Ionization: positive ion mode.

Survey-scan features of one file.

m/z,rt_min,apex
438.407,14.40,1.4e1
534.509,14.40,1.2e1
453.794,14.40,1.1e1
590.582,14.41,1.1e1
137.972,14.41,1.1e1
115.971,14.42,2.9e1
408.374,14.42,1.5e1
524.525,14.42,9.5e0
632.617,14.42,9.1e0
141.001,14.43,4.9e1
142.999,14.43,2.3e1
246.884,14.43,9.1e0
548.511,14.43,8.1e0
243.892,14.43,5.0e1
448.266,14.43,1.0e1
443.341,14.43,1.0e1
182.199,14.43,9.9e0
566.574,14.45,1.1e1
482.472,14.46,1.4e1
480.465,14.46,1.2e1
138.984,14.46,1.2e1
492.463,14.47,1.0e1
552.552,14.48,1.5e1
114.017,14.48,1.2e1
596.623,14.48,1.0e1
562.535,14.48,1.0e1
584.629,14.48,8.1e0
660.654,14.49,1.0e1
568.585,14.50,9.1e0
662.659,14.50,8.1e0
286.911,14.51,1.3e1
338.344,14.53,1.8e1
480.463,14.53,1.6e1
117.966,14.53,1.1e1
244.901,14.53,1.0e1
646.657,14.53,1.0e1
260.901,14.54,9.5e0
528.422,14.54,1.2e1
620.637,14.54,1.0e1
466.281,14.55,2.1e1
223.999,14.56,2.6e1
540.539,14.56,1.2e1
638.644,14.56,1.0e1
539.201,14.57,3.7e1
101.508,14.57,1.6e1
144.984,14.57,1.6e1
594.596,14.58,1.3e1
618.619,14.58,1.2e1
138.980,14.58,1.1e1
492.463,14.59,1.3e1
185.992,14.59,1.1e1
117.962,14.59,9.1e0
223.994,14.60,2.7e1
590.584,14.60,1.1e1
641.144,14.60,9.1e0
284.920,14.61,2.9e1
241.893,14.61,2.4e1
578.576,14.61,1.7e1
580.597,14.61,1.4e1
271.100,14.61,1.2e1
466.271,14.62,2.2e1
482.484,14.62,1.3e1
470.471,14.62,1.0e1
620.630,14.63,1.5e1
644.624,14.63,1.3e1
632.625,14.63,1.1e1
182.203,14.63,1.1e1
290.621,14.64,1.3e1
574.542,14.64,1.1e1
487.359,14.64,8.2e0
182.968,14.65,3.6e1
270.102,14.65,3.1e1
186.986,14.65,3.0e1
624.651,14.65,1.1e1
156.999,14.65,1.0e1
115.971,14.65,2.3e1
536.515,14.65,1.7e1
480.456,14.65,1.6e1
506.477,14.65,1.1e1
466.431,14.66,1.8e1
522.504,14.66,1.5e1
576.554,14.66,1.4e1
544.493,14.66,8.1e0
494.468,14.67,1.4e1
619.600,14.67,1.2e1
638.320,14.68,3.4e1
245.887,14.68,2.2e1
604.596,14.68,1.8e1
617.419,14.69,1.1e1
606.602,14.69,9.1e0
505.257,14.70,2.8e1
507.265,14.70,1.8e1
146.966,14.70,1.2e1
496.493,14.70,1.2e1
593.583,14.70,1.1e1
568.577,14.70,1.1e1
550.543,14.70,1.8e1
142.993,14.70,1.8e1
522.512,14.70,1.7e1
618.616,14.70,1.3e1
660.651,14.70,1.0e1
311.266,14.71,3.0e1
115.967,14.71,2.7e1
608.619,14.71,2.2e1
580.582,14.71,1.7e1
508.490,14.71,1.7e1
546.503,14.71,1.6e1
520.497,14.71,1.4e1
157.000,14.71,1.1e1
102.131,14.71,9.7e0
182.193,14.71,9.1e0
480.465,14.72,1.4e1
137.973,14.72,9.1e0
622.637,14.73,2.0e1
498.502,14.73,1.6e1
504.464,14.73,9.1e0
101.071,14.74,2.3e1
562.537,14.74,1.6e1
271.102,14.74,1.5e1
650.660,14.74,1.4e1
284.915,14.75,3.1e1
505.261,14.75,2.8e1
291.894,14.75,9.1e0
604.584,14.76,1.8e1
590.579,14.76,1.7e1
101.011,14.76,1.4e1
579.559,14.76,9.1e0
223.990,14.76,2.5e1
466.271,14.76,2.4e1
548.524,14.76,1.5e1
565.568,14.76,1.4e1
313.911,14.76,1.2e1
539.205,14.77,3.3e1
543.215,14.77,1.6e1
574.530,14.77,1.2e1
113.969,14.77,1.2e1
618.601,14.78,1.5e1
483.285,14.78,1.0e1
554.562,14.79,2.2e1
568.585,14.79,1.5e1
575.541,14.79,1.0e1
542.578,14.79,1.0e1
165.996,14.80,2.0e1
494.483,14.80,1.9e1
286.913,14.80,1.9e1
536.521,14.80,1.6e1
102.128,14.80,1.4e1
746.576,14.80,9.1e0
467.284,14.81,2.7e1
142.994,14.81,2.0e1
594.602,14.81,2.0e1
449.271,14.81,1.7e1
578.574,14.81,1.5e1
544.502,14.81,1.1e1
186.986,14.81,4.7e1
529.409,14.81,1.3e1
839.510,14.81,1.2e1
302.982,14.82,2.2e1
576.547,14.83,1.5e1
156.997,14.83,1.4e1
518.486,14.83,1.4e1
100.965,14.83,1.3e1
584.491,14.83,1.0e1
182.966,14.84,3.8e1
158.969,14.84,1.8e1
588.551,14.84,1.6e1
505.266,14.85,2.6e1
508.497,14.85,2.2e1
532.495,14.85,1.5e1
580.218,14.85,1.3e1
664.675,14.85,1.0e1
551.543,14.85,9.1e0
486.289,14.85,9.1e0
186.981,14.86,4.1e1
616.591,14.86,1.4e1
117.968,14.86,1.2e1
586.536,14.86,1.2e1
453.788,14.87,2.2e1
496.480,14.87,2.0e1
540.567,14.87,1.8e1
270.098,14.87,1.3e1
577.551,14.87,1.1e1
149.024,14.87,8.1e0
245.890,14.87,3.7e1
481.455,14.87,1.2e1
544.493,14.87,1.0e1
314.282,14.88,3.4e1
552.555,14.88,2.4e1
522.506,14.88,2.4e1
593.588,14.88,1.3e1
291.892,14.88,1.2e1
497.509,14.88,1.0e1
682.168,14.89,1.0e1
645.605,14.89,1.0e1
590.571,14.90,1.8e1
633.618,14.90,9.1e0
241.888,14.91,1.8e1
646.631,14.91,1.5e1
567.578,14.91,1.5e1
100.015,14.92,3.6e1
534.505,14.92,2.1e1
512.521,14.92,1.4e1
509.511,14.92,1.2e1
314.288,14.92,3.3e1
494.817,14.92,1.7e1
113.967,14.92,1.3e1
102.131,14.92,1.3e1
137.972,14.92,1.2e1
592.595,14.93,2.2e1
624.645,14.93,1.7e1
684.632,14.93,1.4e1
583.612,14.93,9.1e0
467.287,14.94,3.2e1
144.987,14.94,2.7e1
620.620,14.94,2.4e1
286.922,14.94,2.2e1
542.215,14.94,2.0e1
470.477,14.94,1.4e1
285.914,14.94,1.0e1
506.480,14.95,2.2e1
270.102,14.95,9.1e0
541.544,14.95,9.1e0
684.153,14.95,8.6e0
284.917,14.96,4.7e1
485.298,14.96,3.1e1
594.615,14.96,2.3e1
614.547,14.96,1.4e1
172.994,14.96,1.0e1
302.903,14.96,9.9e0
408.380,14.96,8.1e0
543.208,14.97,2.5e1
550.540,14.97,2.0e1
604.582,14.97,1.9e1
602.569,14.98,2.0e1
606.621,14.98,1.6e1
496.497,14.98,2.5e1
338.346,14.98,2.3e1
337.172,14.98,2.2e1
634.633,14.98,2.1e1
605.592,14.98,1.4e1
608.621,14.99,3.1e1
590.563,14.99,2.7e1
508.480,14.99,2.7e1
117.966,14.99,2.6e1
592.575,14.99,2.1e1
572.521,14.99,1.7e1
658.638,14.99,1.2e1
468.278,14.99,1.1e1
543.217,15.01,2.8e1
630.598,15.01,2.3e1
182.197,15.01,1.6e1
523.506,15.01,1.3e1
524.523,15.02,2.9e1
622.634,15.02,2.4e1
480.464,15.02,2.0e1
616.596,15.02,2.0e1
100.961,15.02,1.8e1
549.517,15.02,1.6e1
687.161,15.02,1.5e1
563.553,15.02,1.4e1
113.520,15.02,1.3e1
239.246,15.02,1.1e1
580.583,15.03,2.6e1
484.495,15.03,1.5e1
313.911,15.03,1.5e1
666.681,15.03,1.3e1
245.886,15.03,4.7e1
636.654,15.03,2.6e1
535.517,15.03,1.6e1
571.484,15.04,2.1e1
156.994,15.04,1.6e1
140.964,15.04,1.2e1
385.296,15.04,9.1e0
142.995,15.05,4.1e1
241.891,15.05,2.7e1
644.613,15.05,1.8e1
494.482,15.05,1.8e1
593.599,15.05,1.4e1
510.507,15.06,2.7e1
617.608,15.06,1.4e1
357.261,15.06,1.4e1
715.197,15.06,1.1e1
670.625,15.06,1.1e1
215.898,15.06,1.0e1
485.292,15.07,3.5e1
550.539,15.07,3.4e1
304.975,15.07,1.4e1
112.088,15.07,1.3e1
110.957,15.07,9.2e0
548.525,15.08,3.1e1
536.524,15.08,2.9e1
302.982,15.08,2.3e1
256.923,15.08,2.3e1
558.516,15.08,1.6e1
561.532,15.08,1.2e1
562.538,15.09,3.1e1
606.605,15.09,3.0e1
616.585,15.09,2.5e1
634.646,15.09,2.3e1
525.523,15.09,1.6e1
544.211,15.09,1.2e1
131.534,15.09,1.0e1
552.556,15.09,3.0e1
100.964,15.09,2.7e1
618.582,15.09,1.9e1
101.973,15.09,1.2e1
652.683,15.09,1.1e1
137.974,15.09,1.1e1
564.560,15.10,3.5e1
566.581,15.10,3.1e1
494.471,15.10,2.8e1
540.550,15.10,2.8e1
449.268,15.10,2.5e1
526.531,15.10,2.0e1
182.198,15.10,1.9e1
666.678,15.10,1.7e1
137.968,15.10,1.5e1
530.466,15.10,1.4e1
241.894,15.11,2.6e1
536.531,15.11,2.4e1
113.968,15.11,1.9e1
927.251,15.11,1.2e1
498.519,15.12,2.2e1
258.912,15.12,1.2e1
639.663,15.12,9.1e0
156.994,15.13,2.1e1
635.622,15.13,1.2e1
302.901,15.13,1.0e1
101.012,15.14,4.4e1
314.284,15.14,3.5e1
594.601,15.14,3.2e1
576.555,15.14,2.8e1
618.613,15.14,2.6e1
715.211,15.14,1.6e1
188.983,15.14,1.4e1
102.131,15.14,1.4e1
619.455,15.14,8.6e0
592.586,15.14,3.7e1
138.982,15.14,3.5e1
543.209,15.14,2.7e1
560.522,15.14,2.5e1
610.632,15.14,2.5e1
538.541,15.15,3.9e1
110.021,15.15,3.4e1
634.641,15.15,2.8e1
636.652,15.15,2.6e1
146.987,15.15,2.4e1
579.574,15.15,2.2e1
494.816,15.15,2.1e1
518.472,15.15,1.8e1
580.224,15.15,1.5e1
102.508,15.15,1.2e1
525.531,15.15,1.1e1
124.096,15.15,8.1e0
566.567,15.16,3.9e1
467.282,15.16,3.6e1
485.302,15.16,2.6e1
666.671,15.16,1.4e1
547.514,15.16,1.3e1
556.596,15.16,1.0e1
183.965,15.16,9.9e0
223.995,15.17,5.1e1
145.961,15.17,5.1e1
508.494,15.17,3.2e1
114.018,15.17,2.8e1
167.993,15.17,2.0e1
542.561,15.17,1.6e1
516.454,15.17,1.2e1
284.921,15.18,3.8e1
535.511,15.18,2.1e1
690.694,15.18,1.8e1
539.548,15.18,1.5e1
523.252,15.18,1.5e1
313.913,15.18,1.3e1
478.439,15.18,1.2e1
179.001,15.18,1.1e1
136.028,15.18,9.8e0
550.549,15.19,3.4e1
546.509,15.19,2.0e1
582.245,15.19,1.1e1
450.403,15.19,1.0e1
165.995,15.20,4.9e1
245.889,15.20,4.8e1
534.508,15.20,3.3e1
182.200,15.20,2.1e1
663.655,15.20,1.8e1
644.627,15.20,1.7e1
649.655,15.20,1.4e1
112.086,15.20,1.4e1
124.966,15.20,1.2e1
656.631,15.20,1.1e1
185.993,15.20,8.1e0
624.645,15.20,2.9e1
608.612,15.20,2.8e1
302.985,15.20,2.0e1
563.533,15.20,1.8e1
591.571,15.20,1.7e1
686.664,15.20,1.3e1
527.533,15.20,1.2e1
314.284,15.21,2.9e1
